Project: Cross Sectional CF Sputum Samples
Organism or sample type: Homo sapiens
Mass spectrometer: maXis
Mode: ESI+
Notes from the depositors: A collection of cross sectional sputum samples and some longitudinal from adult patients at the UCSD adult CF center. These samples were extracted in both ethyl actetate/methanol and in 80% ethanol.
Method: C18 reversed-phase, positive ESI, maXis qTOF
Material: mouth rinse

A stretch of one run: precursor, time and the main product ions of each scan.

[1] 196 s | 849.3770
peak	m/z	abundance
1	257.1275	15
2	293.1160	14
3	366.1618	17
4	376.1617	17
5	394.0702	14
6	420.1809	43
7	558.2475	14
8	559.2457	14
9	566.2301	20
10	583.2473	20
11	684.2896	35
12	807.9858	20
13	832.3288	17
14	849.3739	100

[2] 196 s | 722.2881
peak	m/z	abundance
1	187.9874	8
2	229.0254	10
3	283.1429	9
4	335.0825	10
5	372.0886	100
6	373.0901	12
7	374.1555	9
8	375.2523	9
9	394.0692	11
10	505.1368	9
11	522.6163	9
12	565.2300	9
13	605.1138	8
14	617.2279	9

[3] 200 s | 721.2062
peak	m/z	abundance
1	100.1119	3
2	157.9845	4
3	160.0161	4
4	162.9132	3
5	182.0013	3
6	186.1056	3
7	213.0441	13
8	240.0551	5
9	294.1076	11
10	296.1104	3
11	311.0701	3
12	372.0885	100
13	373.0919	14
14	374.0909	7

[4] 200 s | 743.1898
peak	m/z	abundance
1	136.0488	8
2	140.0013	8
3	146.0264	9
4	211.1261	10
5	239.1295	8
6	276.1183	9
7	372.0964	11
8	394.0706	100
9	394.8768	8
10	395.0747	11
11	396.0727	8
12	425.2328	11
13	451.1557	9
14	524.3033	10

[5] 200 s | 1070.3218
peak	m/z	abundance
1	138.0281	5
2	182.1050	4
3	186.0487	5
4	204.0651	7
5	235.0732	5
6	331.0805	5
7	366.1358	14
8	372.0887	100
9	372.1599	5
10	373.0864	23
11	374.0877	4
12	395.1099	4
13	722.1018	4
14	738.9236	5

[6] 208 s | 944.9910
peak	m/z	abundance
1	101.0372	46
2	244.1203	39
3	321.1254	39
4	322.1201	45
5	327.1815	41
6	338.1023	36
7	390.7238	34
8	607.3012	46
9	608.9827	34
10	659.1094	38
11	851.9070	35
12	852.9924	34
13	933.4999	34
14	944.9866	100

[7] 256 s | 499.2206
peak	m/z	abundance
1	59.9502	7
2	71.0948	10
3	81.0286	9
4	134.9749	8
5	149.0332	8
6	157.1734	7
7	177.0244	10
8	177.0456	8
9	188.8252	8
10	259.0695	9
11	261.0932	100
12	262.0967	20
13	280.8460	8
14	373.9441	7

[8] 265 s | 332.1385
peak	m/z	abundance
1	79.9545	11
2	85.9767	11
3	105.0011	27
4	124.9083	11
5	140.0437	12
6	149.0333	100
7	150.0371	11
8	160.9751	11
9	175.0749	10
10	176.9900	10
11	263.9466	11
12	289.2539	12
13	299.0393	11
14	307.7969	10

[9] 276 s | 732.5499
peak	m/z	abundance
1	129.0738	11
2	139.0454	16
3	180.0423	12
4	181.0628	11
5	184.0488	100
6	185.0531	27
7	232.0350	12
8	234.1293	14
9	302.8675	13
10	373.1948	11
11	398.7975	11
12	429.2104	11
13	530.0735	14
14	638.1854	12

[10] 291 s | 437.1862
peak	m/z	abundance
1	135.0581	14
2	155.9544	11
3	170.0551	12
4	184.0501	14
5	204.0568	12
6	220.9621	13
7	225.0951	12
8	229.0647	12
9	273.1008	12
10	303.1020	13
11	304.1249	15
12	357.2112	13
13	386.7733	12
14	437.1856	100

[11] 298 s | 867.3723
peak	m/z	abundance
1	202.0565	8
2	282.1374	9
3	334.1952	8
4	403.7595	7
5	423.9263	8
6	437.1822	29
7	438.1918	9
8	453.1589	100
9	454.1627	14
10	455.1554	10
11	475.0078	8
12	557.9939	8
13	606.5484	7
14	607.2821	8

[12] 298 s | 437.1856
peak	m/z	abundance
1	80.9069	7
2	100.9913	7
3	119.0516	6
4	122.9757	9
5	151.0766	6
6	158.0721	7
7	217.0605	6
8	225.0889	6
9	228.9592	6
10	238.9451	6
11	253.0441	5
12	262.9978	5
13	303.1046	9
14	437.1855	100
